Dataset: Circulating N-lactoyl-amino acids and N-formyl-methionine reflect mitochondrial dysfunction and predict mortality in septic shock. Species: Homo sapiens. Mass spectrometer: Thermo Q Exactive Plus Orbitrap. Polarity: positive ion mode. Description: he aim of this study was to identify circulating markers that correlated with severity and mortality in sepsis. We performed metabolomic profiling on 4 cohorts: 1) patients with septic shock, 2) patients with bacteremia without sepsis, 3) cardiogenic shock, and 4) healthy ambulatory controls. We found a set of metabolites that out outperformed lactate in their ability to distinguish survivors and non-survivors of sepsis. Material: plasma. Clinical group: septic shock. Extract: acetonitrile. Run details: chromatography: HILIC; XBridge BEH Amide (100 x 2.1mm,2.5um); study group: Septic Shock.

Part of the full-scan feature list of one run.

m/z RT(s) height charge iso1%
124.087 84 8.9e7 - -
83.060 84 1.9e6 - -
88.076 86 2.0e6 - -
101.107 86 1.4e6 - -
163.133 87 4.7e7 1 9
180.159 87 5.5e6 1 8
297.242 87 4.0e6 1 19
144.982 87 3.6e6 - -
250.126 87 2.8e6 - -
295.227 87 2.8e6 - -
362.117 87 2.5e6 1 17
279.232 87 2.2e6 - -
277.216 87 1.9e6 1 15
208.191 87 1.8e6 - -
81.070 87 1.6e6 1 7
314.269 87 1.4e6 - -
346.122 88 1.2e8 1 18
198.058 88 1.8e7 1 9
151.099 88 1.8e6 - -
207.159 88 1.5e6 - -
834.600 89 2.2e7 1 49
792.589 89 6.9e6 1 46
832.584 89 6.3e6 1 51
818.605 89 3.4e6 1 55
820.620 89 2.7e6 1 48
790.574 89 2.1e6 1 58
782.569 90 1.2e8 1 48
806.569 90 8.0e7 1 50
810.600 90 5.6e7 1 48
808.583 90 3.8e7 1 46
794.605 90 1.5e7 1 47
766.574 90 1.0e7 1 47
768.589 90 9.5e6 1 52
86.950 90 7.1e6 - -
84.395 90 2.0e6 - -
796.583 90 1.8e6 1 62
822.634 90 1.4e6 1 54
784.583 91 5.6e7 1 45
780.553 91 5.5e6 1 50
742.574 91 3.0e6 1 51
87.174 91 2.4e6 - -
84.282 91 2.0e6 - -
756.554 92 8.8e6 1 46
84.508 92 6.5e6 - -
772.585 92 3.6e6 1 46
184.073 92 2.3e6 1 7
758.570 94 2.6e8 1 47
760.584 94 1.3e8 1 39
786.600 94 6.7e7 1 48
84.284 94 1.6e7 - -
84.395 94 7.5e6 - -
732.554 94 7.5e6 1 41
87.398 94 3.7e6 - -
84.619 94 2.9e6 - -
744.553 94 2.5e6 1 47
744.589 94 2.3e6 1 51
730.538 94 1.9e6 1 42
87.510 94 1.7e6 - -
734.569 95 4.2e6 1 46
746.568 95 1.8e6 1 45
746.605 95 1.8e6 1 41
161.096 95 1.4e6 1 12
774.563 96 1.6e6 1 44
703.574 97 2.2e7 1 43
403.361 97 1.7e7 - -
701.559 97 1.5e7 1 43
362.117 97 1.3e7 1 20
426.358 97 9.3e6 - -
114.091 97 8.0e6 1 6
424.342 97 7.2e6 - -
400.342 97 5.3e6 - -
729.590 97 4.2e6 1 46
675.543 97 4.0e6 1 40
811.666 97 3.1e6 1 50
398.326 97 2.2e6 - -
689.559 97 2.1e6 1 39
332.106 97 1.7e6 - -
214.089 97 1.7e6 1 11
428.374 97 1.7e6 - -
214.053 97 1.5e6 1 10
381.367 98 2.2e7 1 20
372.311 98 2.0e6 1 22
370.295 99 6.5e6 1 21
524.371 101 3.4e7 1 27
568.339 101 7.8e6 1 30
522.356 102 5.9e7 1 29
544.339 102 1.6e7 1 31
368.279 102 7.8e6 1 23
546.356 102 2.7e6 1 31
510.355 102 1.7e6 1 33
520.340 103 4.1e7 1 29
344.279 103 3.7e6 1 19
496.340 104 9.6e7 1 27
342.264 104 4.6e6 1 19
526.293 104 3.0e6 1 31
518.322 104 1.9e6 1 30
100.076 105 8.8e6 - -
529.400 105 5.7e6 1 36
502.293 105 3.7e6 1 34
480.309 105 3.3e6 1 25
